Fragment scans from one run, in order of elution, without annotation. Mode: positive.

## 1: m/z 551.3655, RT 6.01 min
263.132 = 30, 264.135 = 10, 281.141 = 27, 295.158 = 61, 297.160 = 7
299.153 = 17, 313.168 = 54, 314.169 = 17, 331.179 = 25, 551.362 = 100

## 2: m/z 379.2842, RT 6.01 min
263.126 = 7, 279.192 = 27, 280.192 = 13, 295.155 = 6, 301.172 = 7
313.169 = 4, 330.240 = 8, 341.164 = 4, 362.266 = 4, 379.281 = 100

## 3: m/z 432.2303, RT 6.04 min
155.021 = 2, 156.120 = 2, 179.109 = 2, 273.143 = 2, 299.957 = 2
351.166 = 2, 363.143 = 3, 418.438 = 2, 430.348 = 2, 432.225 = 100

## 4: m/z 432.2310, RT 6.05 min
189.169 = 1, 256.141 = 1, 269.115 = 1, 311.303 = 1, 329.311 = 1
330.884 = 1, 363.143 = 1, 413.292 = 1, 416.718 = 1, 432.227 = 100

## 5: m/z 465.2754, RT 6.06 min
207.174 = 8, 279.209 = 9, 333.162 = 9, 337.685 = 8, 338.190 = 8
406.213 = 8, 462.749 = 9, 463.242 = 9, 463.289 = 8, 465.271 = 100

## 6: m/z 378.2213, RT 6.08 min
115.074 = 10, 121.059 = 10, 172.047 = 19, 191.181 = 8, 257.119 = 9
279.193 = 100, 280.198 = 11, 301.173 = 19, 313.166 = 12, 356.024 = 9

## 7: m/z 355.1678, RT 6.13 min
99.057 = 7, 171.075 = 6, 195.008 = 5, 235.161 = 6, 274.078 = 8
279.192 = 100, 280.194 = 18, 295.161 = 6, 311.210 = 6, 355.164 = 6

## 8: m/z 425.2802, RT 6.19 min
119.084 = 7, 150.979 = 8, 219.140 = 7, 275.127 = 9, 301.169 = 7
304.668 = 8, 387.247 = 16, 399.722 = 8, 414.970 = 10, 425.277 = 100

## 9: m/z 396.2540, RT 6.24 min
131.080 = 6, 197.078 = 8, 267.147 = 9, 295.156 = 7, 295.185 = 8
365.141 = 7, 377.153 = 10, 379.317 = 6, 380.108 = 6, 396.250 = 100

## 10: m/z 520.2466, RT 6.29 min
131.092 = 5, 209.072 = 4, 257.148 = 5, 275.196 = 5, 277.115 = 6
294.153 = 5, 323.175 = 5, 432.220 = 6, 485.285 = 5, 520.243 = 100

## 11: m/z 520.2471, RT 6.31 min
113.014 = 5, 261.085 = 5, 265.147 = 6, 279.199 = 8, 301.178 = 6
467.707 = 6, 517.338 = 9, 518.236 = 7, 518.339 = 12, 520.242 = 100

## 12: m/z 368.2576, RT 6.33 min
121.064 = 8, 189.128 = 8, 238.124 = 9, 259.281 = 8, 293.210 = 14
301.175 = 19, 309.084 = 9, 346.190 = 8, 366.206 = 11, 368.253 = 100

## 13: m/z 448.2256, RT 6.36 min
146.093 = 3, 174.140 = 2, 176.144 = 2, 195.056 = 2, 280.211 = 2
331.181 = 2, 385.173 = 2, 402.168 = 2, 445.312 = 3, 448.220 = 100

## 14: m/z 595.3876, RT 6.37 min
227.127 = 7, 228.091 = 9, 241.156 = 9, 301.180 = 8, 309.195 = 8
319.194 = 8, 361.233 = 11, 527.369 = 10, 593.339 = 8, 595.379 = 100

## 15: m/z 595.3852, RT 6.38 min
161.091 = 10, 187.146 = 7, 200.097 = 9, 302.174 = 10, 311.226 = 8
313.181 = 8, 340.206 = 8, 433.749 = 9, 542.824 = 9, 595.381 = 100

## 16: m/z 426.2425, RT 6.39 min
134.061 = 9, 152.072 = 7, 170.037 = 7, 188.048 = 20, 189.049 = 7
190.044 = 7, 394.212 = 100, 395.217 = 10, 396.213 = 40, 426.238 = 14

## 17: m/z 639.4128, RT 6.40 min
156.093 = 3, 294.167 = 4, 300.885 = 5, 301.174 = 11, 308.235 = 4
319.212 = 4, 383.203 = 3, 465.653 = 3, 523.264 = 3, 639.408 = 100

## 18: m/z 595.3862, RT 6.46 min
151.079 = 3, 243.130 = 4, 327.130 = 4, 329.135 = 3, 334.180 = 4
334.271 = 7, 468.217 = 3, 509.259 = 5, 592.360 = 4, 595.381 = 100

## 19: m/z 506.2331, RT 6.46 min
121.064 = 7, 133.086 = 6, 151.145 = 6, 177.023 = 6, 387.787 = 6
421.224 = 11, 436.399 = 6, 437.155 = 6, 504.246 = 29, 506.229 = 100

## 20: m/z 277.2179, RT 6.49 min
149.019 = 56, 149.126 = 51, 150.081 = 62, 156.094 = 58, 156.140 = 100
163.149 = 51, 165.166 = 71, 194.088 = 53, 207.176 = 76, 224.201 = 73

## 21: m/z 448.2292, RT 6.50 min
172.043 = 8, 176.068 = 8, 207.095 = 7, 208.182 = 7, 260.100 = 8
271.954 = 7, 363.151 = 8, 412.217 = 10, 446.242 = 98, 448.230 = 100

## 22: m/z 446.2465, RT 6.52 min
193.090 = 2, 243.176 = 2, 277.145 = 2, 291.147 = 2, 313.171 = 2
331.178 = 2, 336.275 = 2, 389.022 = 2, 444.082 = 2, 446.242 = 100

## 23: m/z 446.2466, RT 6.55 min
111.118 = 1, 226.948 = 1, 269.103 = 1, 279.203 = 1, 283.091 = 1
332.883 = 1, 368.824 = 1, 393.839 = 1, 423.245 = 1, 446.243 = 100

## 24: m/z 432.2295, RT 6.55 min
158.969 = 4, 205.018 = 4, 226.954 = 7, 319.266 = 4, 386.272 = 4
393.144 = 4, 429.310 = 4, 430.176 = 4, 430.205 = 4, 432.227 = 100

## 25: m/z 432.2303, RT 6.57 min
179.109 = 1, 181.199 = 1, 193.077 = 1, 213.092 = 1, 223.105 = 1
226.954 = 2, 271.144 = 1, 295.209 = 1, 363.138 = 2, 432.228 = 100

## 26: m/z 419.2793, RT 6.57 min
98.039 = 7, 168.055 = 11, 188.120 = 5, 191.044 = 6, 232.957 = 5
249.100 = 5, 350.887 = 7, 388.198 = 6, 417.265 = 5, 419.276 = 100

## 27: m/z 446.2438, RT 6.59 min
236.203 = 5, 312.682 = 5, 331.221 = 7, 380.247 = 5, 380.756 = 5
394.189 = 5, 413.194 = 4, 419.856 = 5, 444.228 = 100, 446.238 = 99

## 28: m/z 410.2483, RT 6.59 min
155.024 = 43, 157.023 = 28, 172.052 = 62, 173.058 = 14, 174.048 = 30
295.189 = 12, 378.219 = 100, 379.223 = 41, 380.215 = 35, 410.245 = 38

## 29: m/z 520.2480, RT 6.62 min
164.069 = 1, 187.035 = 1, 396.246 = 1, 432.225 = 1, 514.067 = 1
517.308 = 1, 517.382 = 1, 518.281 = 1, 518.356 = 1, 520.244 = 100

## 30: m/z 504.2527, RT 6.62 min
121.084 = 4, 148.071 = 7, 167.027 = 10, 186.025 = 4, 197.994 = 4
358.696 = 4, 408.253 = 8, 444.233 = 13, 469.228 = 7, 504.248 = 100

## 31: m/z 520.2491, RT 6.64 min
432.228 = 1, 517.236 = 1, 518.234 = 1, 518.735 = 1, 520.245 = 100

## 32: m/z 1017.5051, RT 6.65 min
520.245 = 100, 521.247 = 28, 522.242 = 31, 523.245 = 8

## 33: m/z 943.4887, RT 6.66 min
445.218 = 4, 446.243 = 23, 447.243 = 12, 448.235 = 14, 450.245 = 5
520.243 = 100, 521.247 = 24, 522.241 = 32, 523.240 = 14, 524.255 = 5

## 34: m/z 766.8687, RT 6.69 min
270.313 = 8, 466.233 = 8, 498.256 = 9, 517.234 = 100, 517.736 = 57
518.234 = 91, 518.735 = 49, 519.233 = 21, 519.732 = 12, 766.865 = 12

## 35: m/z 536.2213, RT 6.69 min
52.930 = 6, 125.047 = 6, 277.118 = 5, 279.184 = 4, 280.194 = 5
384.325 = 5, 387.170 = 4, 495.196 = 5, 534.210 = 5, 536.215 = 100

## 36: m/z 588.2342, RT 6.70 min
92.936 = 6, 426.263 = 4, 460.235 = 4, 520.181 = 5, 520.243 = 100
521.246 = 48, 522.240 = 31, 522.771 = 4, 523.245 = 5, 585.207 = 4

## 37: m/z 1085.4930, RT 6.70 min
520.242 = 100, 521.246 = 36, 522.239 = 45, 523.242 = 13, 582.218 = 6
584.210 = 11, 585.215 = 7, 586.206 = 5, 588.229 = 9, 590.224 = 5

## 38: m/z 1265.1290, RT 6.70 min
517.234 = 97, 517.736 = 77, 518.233 = 100, 518.732 = 63, 519.232 = 25
765.861 = 31, 766.363 = 16, 766.862 = 35, 767.361 = 34, 767.862 = 17

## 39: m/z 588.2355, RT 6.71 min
166.001 = 8, 265.140 = 5, 364.165 = 5, 432.237 = 5, 443.177 = 5
520.242 = 100, 521.247 = 54, 522.239 = 42, 523.245 = 15, 585.208 = 6

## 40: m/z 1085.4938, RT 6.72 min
432.197 = 4, 520.242 = 100, 521.246 = 42, 522.242 = 32, 523.249 = 9
582.203 = 9, 583.214 = 9, 584.215 = 11, 588.225 = 8, 590.228 = 4

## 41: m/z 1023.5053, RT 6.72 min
520.244 = 77, 521.247 = 43, 522.242 = 100, 523.244 = 33, 524.245 = 6

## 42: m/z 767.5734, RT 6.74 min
164.071 = 35, 260.068 = 45, 270.315 = 61, 466.231 = 54, 498.260 = 100
499.267 = 42, 500.262 = 26, 517.237 = 66, 517.737 = 49, 518.231 = 39

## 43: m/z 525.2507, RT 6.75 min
522.242 = 100, 523.245 = 60

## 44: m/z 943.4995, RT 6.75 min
381.191 = 6, 446.241 = 100, 447.245 = 26, 448.237 = 29, 520.242 = 95
521.246 = 38, 522.238 = 31, 523.240 = 10, 625.089 = 6, 632.255 = 6

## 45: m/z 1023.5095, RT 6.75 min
520.243 = 67, 521.246 = 42, 522.241 = 100, 523.245 = 37, 524.248 = 8

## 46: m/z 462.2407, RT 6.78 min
150.109 = 4, 151.074 = 4, 278.120 = 4, 365.164 = 4, 402.240 = 4
415.217 = 4, 421.437 = 4, 447.975 = 6, 460.188 = 4, 462.236 = 100

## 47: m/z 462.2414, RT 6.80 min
123.010 = 1, 143.081 = 1, 154.044 = 1, 199.113 = 1, 260.072 = 1
282.090 = 1, 283.081 = 1, 404.655 = 1, 460.193 = 1, 462.238 = 100

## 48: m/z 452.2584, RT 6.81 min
161.057 = 31, 162.064 = 15, 169.040 = 10, 178.088 = 29, 197.034 = 14
384.250 = 14, 420.229 = 100, 421.231 = 34, 422.226 = 26, 452.254 = 16

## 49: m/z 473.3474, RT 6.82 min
109.028 = 14, 162.065 = 15, 168.818 = 15, 226.951 = 16, 236.115 = 20
277.095 = 18, 373.821 = 17, 409.715 = 15, 438.257 = 22, 473.342 = 100

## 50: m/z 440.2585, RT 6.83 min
166.088 = 13, 184.052 = 15, 185.036 = 19, 202.062 = 13, 204.061 = 9
408.229 = 100, 409.231 = 27, 410.229 = 39, 411.229 = 9, 440.253 = 17

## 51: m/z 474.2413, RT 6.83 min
149.827 = 6, 195.048 = 7, 279.199 = 6, 326.170 = 7, 375.308 = 6
413.179 = 7, 438.255 = 6, 439.305 = 6, 459.724 = 8, 474.239 = 100

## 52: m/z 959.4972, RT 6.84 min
462.238 = 100, 463.239 = 27, 464.234 = 36, 465.238 = 6, 520.244 = 47
521.247 = 17, 522.241 = 19, 523.244 = 5

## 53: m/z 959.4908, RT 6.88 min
462.236 = 100, 463.244 = 22, 464.236 = 34, 464.541 = 8, 465.365 = 10
466.520 = 11, 520.242 = 82, 521.248 = 38, 522.238 = 29, 523.240 = 8

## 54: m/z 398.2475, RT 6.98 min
127.916 = 11, 174.992 = 8, 321.250 = 10, 350.675 = 10, 367.283 = 11
370.209 = 10, 372.345 = 9, 378.155 = 8, 392.296 = 11, 398.246 = 100

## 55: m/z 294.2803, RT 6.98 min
109.103 = 8, 134.122 = 8, 147.115 = 7, 149.128 = 6, 170.155 = 8
182.095 = 7, 185.180 = 7, 209.130 = 7, 226.214 = 6, 294.279 = 100

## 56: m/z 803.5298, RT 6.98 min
382.272 = 26, 398.233 = 11, 416.245 = 5, 417.256 = 3, 444.242 = 100
445.245 = 33, 446.244 = 7, 448.248 = 7

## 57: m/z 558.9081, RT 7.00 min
193.115 = 9, 347.234 = 14, 347.738 = 7, 363.250 = 13, 363.752 = 14
379.262 = 100, 379.762 = 36, 380.268 = 17, 382.261 = 6, 444.255 = 6

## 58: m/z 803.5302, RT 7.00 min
95.096 = 4, 382.270 = 23, 383.288 = 4, 398.235 = 10, 399.237 = 5
416.246 = 4, 444.242 = 100, 445.244 = 26, 446.246 = 8, 448.225 = 6

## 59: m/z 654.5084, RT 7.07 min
200.156 = 5, 294.278 = 77, 295.281 = 21, 326.304 = 100, 327.308 = 26
328.310 = 6, 329.205 = 20, 330.207 = 4, 348.288 = 4, 349.284 = 6

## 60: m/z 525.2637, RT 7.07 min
175.152 = 3, 197.118 = 3, 228.825 = 3, 317.210 = 3, 348.289 = 5
521.203 = 3, 522.255 = 100, 522.425 = 3, 523.259 = 89, 525.258 = 34

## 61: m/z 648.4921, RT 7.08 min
140.151 = 6, 294.278 = 100, 295.280 = 6, 326.304 = 96, 327.309 = 10
327.356 = 6, 348.283 = 14, 349.293 = 8, 349.330 = 6, 591.337 = 6

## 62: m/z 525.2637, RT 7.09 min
363.697 = 3, 522.256 = 100, 523.260 = 67, 525.260 = 21

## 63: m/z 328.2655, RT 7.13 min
184.169 = 4, 294.279 = 100, 295.282 = 21, 326.305 = 11, 328.264 = 7

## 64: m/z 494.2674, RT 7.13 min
109.103 = 7, 164.069 = 10, 260.060 = 10, 278.210 = 7, 291.133 = 7
301.093 = 7, 356.146 = 7, 466.233 = 60, 466.289 = 12, 494.265 = 100

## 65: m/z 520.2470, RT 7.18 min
162.090 = 1, 205.105 = 2, 361.702 = 1, 402.140 = 1, 423.227 = 1
460.226 = 2, 517.307 = 1, 517.375 = 2, 518.261 = 2, 520.242 = 100

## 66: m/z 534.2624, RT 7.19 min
263.151 = 11, 280.197 = 11, 476.760 = 7, 488.983 = 11, 490.847 = 7
509.734 = 7, 531.384 = 21, 532.322 = 7, 532.387 = 11, 534.259 = 100

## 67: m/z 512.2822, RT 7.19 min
123.120 = 14, 147.045 = 19, 164.072 = 17, 183.017 = 16, 184.027 = 17
480.249 = 100, 481.255 = 34, 482.248 = 28, 483.249 = 18, 509.326 = 16

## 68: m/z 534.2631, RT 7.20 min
204.058 = 1, 249.043 = 1, 255.135 = 1, 297.004 = 1, 405.163 = 1
439.143 = 1, 460.218 = 1, 467.992 = 1, 531.384 = 2, 534.258 = 100

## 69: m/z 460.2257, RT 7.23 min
155.025 = 22, 156.028 = 3, 157.022 = 7, 158.030 = 1, 204.016 = 2
279.194 = 5, 280.196 = 2, 414.215 = 5, 416.217 = 1, 460.223 = 100

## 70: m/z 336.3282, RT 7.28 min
133.101 = 26, 135.115 = 17, 149.136 = 16, 161.133 = 15, 175.147 = 15
240.234 = 21, 254.247 = 22, 301.287 = 28, 319.298 = 100, 336.324 = 64

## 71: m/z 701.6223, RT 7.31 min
348.288 = 100, 349.289 = 39, 350.295 = 5, 376.317 = 10, 377.322 = 11
382.278 = 8, 430.909 = 4, 519.243 = 4, 534.276 = 4, 637.653 = 4

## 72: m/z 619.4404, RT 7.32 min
182.098 = 8, 244.217 = 7, 305.130 = 7, 348.279 = 11, 497.218 = 8
535.929 = 7, 535.989 = 7, 550.307 = 8, 617.344 = 10, 619.441 = 100

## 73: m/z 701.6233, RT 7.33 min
219.098 = 8, 348.288 = 100, 349.288 = 52, 350.288 = 10, 376.318 = 18
382.270 = 38, 495.228 = 8, 644.834 = 8, 654.284 = 7, 673.391 = 11

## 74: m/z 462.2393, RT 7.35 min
150.092 = 7, 155.026 = 26, 157.028 = 8, 260.202 = 8, 414.211 = 7
415.217 = 9, 419.233 = 8, 441.289 = 6, 460.221 = 77, 462.235 = 100

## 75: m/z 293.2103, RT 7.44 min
109.101 = 3, 123.081 = 3, 151.114 = 3, 158.964 = 5, 185.056 = 4
198.179 = 3, 226.229 = 3, 280.955 = 3, 291.134 = 3, 293.209 = 100

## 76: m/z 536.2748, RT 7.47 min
196.094 = 8, 223.141 = 6, 238.085 = 6, 420.436 = 6, 497.129 = 6
506.313 = 6, 533.312 = 9, 533.425 = 6, 534.255 = 44, 536.271 = 100

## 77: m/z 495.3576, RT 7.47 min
173.078 = 9, 225.039 = 7, 226.952 = 15, 265.793 = 8, 266.159 = 7
266.189 = 9, 313.175 = 8, 427.279 = 8, 466.238 = 12, 495.354 = 100

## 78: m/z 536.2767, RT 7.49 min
155.994 = 8, 226.957 = 11, 232.164 = 9, 349.167 = 11, 381.183 = 8
469.746 = 9, 505.198 = 9, 521.994 = 10, 534.255 = 41, 536.273 = 100

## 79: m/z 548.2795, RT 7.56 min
130.164 = 5, 145.099 = 5, 153.092 = 5, 247.052 = 5, 347.195 = 7
391.243 = 5, 483.167 = 9, 545.367 = 7, 546.251 = 9, 548.273 = 100

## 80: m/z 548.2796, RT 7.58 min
148.119 = 4, 149.092 = 4, 219.131 = 4, 236.160 = 4, 323.197 = 5
478.252 = 4, 511.742 = 5, 529.319 = 4, 546.234 = 5, 548.273 = 100

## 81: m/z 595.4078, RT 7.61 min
302.196 = 11, 316.739 = 7, 317.178 = 100, 318.182 = 31, 319.168 = 10
323.198 = 11, 335.190 = 50, 336.192 = 15, 337.197 = 10, 339.188 = 8

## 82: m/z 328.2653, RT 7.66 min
123.078 = 10, 142.142 = 9, 161.142 = 9, 228.221 = 10, 263.116 = 11
294.280 = 100, 295.283 = 19, 296.283 = 12, 326.309 = 13, 328.263 = 10

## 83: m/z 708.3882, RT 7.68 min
167.139 = 5, 279.193 = 5, 374.308 = 16, 382.269 = 29, 385.154 = 8
386.159 = 7, 466.276 = 5, 497.243 = 7, 594.303 = 5, 708.380 = 100

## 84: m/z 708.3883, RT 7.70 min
311.212 = 4, 382.268 = 11, 385.157 = 15, 386.173 = 7, 494.268 = 10
496.230 = 10, 591.312 = 4, 609.313 = 9, 610.321 = 4, 708.380 = 100

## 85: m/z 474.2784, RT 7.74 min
105.064 = 1, 271.203 = 1, 313.165 = 1, 328.172 = 1, 389.239 = 1
394.167 = 2, 421.086 = 1, 435.655 = 1, 457.282 = 1, 474.276 = 100

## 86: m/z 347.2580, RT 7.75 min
130.999 = 6, 218.107 = 7, 233.112 = 5, 249.078 = 5, 251.929 = 6
253.257 = 5, 271.308 = 5, 272.194 = 7, 320.908 = 5, 347.254 = 100

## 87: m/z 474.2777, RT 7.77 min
211.245 = 2, 226.951 = 2, 233.127 = 2, 245.163 = 2, 324.196 = 2
396.723 = 2, 430.292 = 2, 443.521 = 2, 472.311 = 2, 474.274 = 100

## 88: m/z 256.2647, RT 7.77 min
108.084 = 6, 109.101 = 6, 115.076 = 8, 125.096 = 7, 138.080 = 6
163.141 = 6, 165.163 = 7, 190.170 = 7, 238.162 = 6, 256.263 = 100

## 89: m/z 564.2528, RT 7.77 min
119.090 = 11, 195.076 = 7, 226.950 = 13, 288.931 = 7, 310.174 = 7
323.175 = 8, 452.185 = 8, 526.342 = 8, 561.396 = 9, 564.249 = 100

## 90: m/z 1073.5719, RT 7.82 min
548.276 = 100, 549.280 = 28, 550.274 = 29, 551.276 = 8

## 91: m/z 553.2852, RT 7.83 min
462.249 = 3, 549.274 = 6, 550.273 = 100, 551.274 = 63

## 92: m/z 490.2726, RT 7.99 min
158.962 = 7, 160.990 = 6, 263.130 = 5, 308.231 = 9, 314.211 = 5
327.239 = 20, 327.331 = 5, 327.736 = 8, 353.266 = 15, 490.267 = 100

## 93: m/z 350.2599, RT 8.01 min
193.937 = 30, 198.193 = 33, 201.137 = 35, 210.189 = 34, 224.099 = 34
248.173 = 30, 317.279 = 29, 329.149 = 33, 335.292 = 29, 348.288 = 100

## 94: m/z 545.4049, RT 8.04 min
261.102 = 14, 262.187 = 16, 263.125 = 35, 264.122 = 21, 286.143 = 17
307.220 = 25, 408.149 = 17, 488.255 = 17, 505.158 = 20, 545.399 = 100

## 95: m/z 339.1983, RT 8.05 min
169.009 = 4, 175.115 = 8, 227.208 = 4, 231.137 = 4, 279.194 = 13
280.196 = 6, 297.124 = 3, 321.224 = 3, 337.191 = 5, 339.195 = 100

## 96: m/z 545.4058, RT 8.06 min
147.115 = 16, 151.079 = 20, 263.125 = 17, 279.189 = 22, 307.027 = 19
331.174 = 16, 335.137 = 16, 472.203 = 17, 514.238 = 18, 545.400 = 100

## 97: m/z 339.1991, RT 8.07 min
163.833 = 1, 211.115 = 1, 234.880 = 1, 247.152 = 1, 279.192 = 16
280.197 = 3, 281.202 = 1, 295.158 = 1, 314.161 = 1, 339.196 = 100

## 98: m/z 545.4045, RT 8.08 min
247.127 = 31, 263.125 = 27, 305.147 = 28, 360.175 = 28, 360.765 = 30
407.149 = 26, 449.864 = 31, 452.269 = 30, 511.305 = 28, 545.404 = 100

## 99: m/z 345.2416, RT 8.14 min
111.984 = 5, 125.025 = 4, 153.129 = 5, 163.075 = 4, 211.966 = 6
230.929 = 5, 247.128 = 6, 309.176 = 4, 343.201 = 9, 345.238 = 100

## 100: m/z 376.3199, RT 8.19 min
195.178 = 12, 240.036 = 13, 240.903 = 14, 243.163 = 14, 295.141 = 16
321.203 = 13, 358.236 = 12, 374.267 = 22, 376.315 = 100

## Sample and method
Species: Cyanobacteria
Acquired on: maXis
Preparation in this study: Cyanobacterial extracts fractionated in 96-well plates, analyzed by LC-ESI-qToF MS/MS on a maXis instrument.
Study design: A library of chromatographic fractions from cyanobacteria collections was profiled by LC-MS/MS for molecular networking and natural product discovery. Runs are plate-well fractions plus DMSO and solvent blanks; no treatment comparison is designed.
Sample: method: LC-ESI-qToF MS/MS, maXis
Data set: Cyanobacteria
Repository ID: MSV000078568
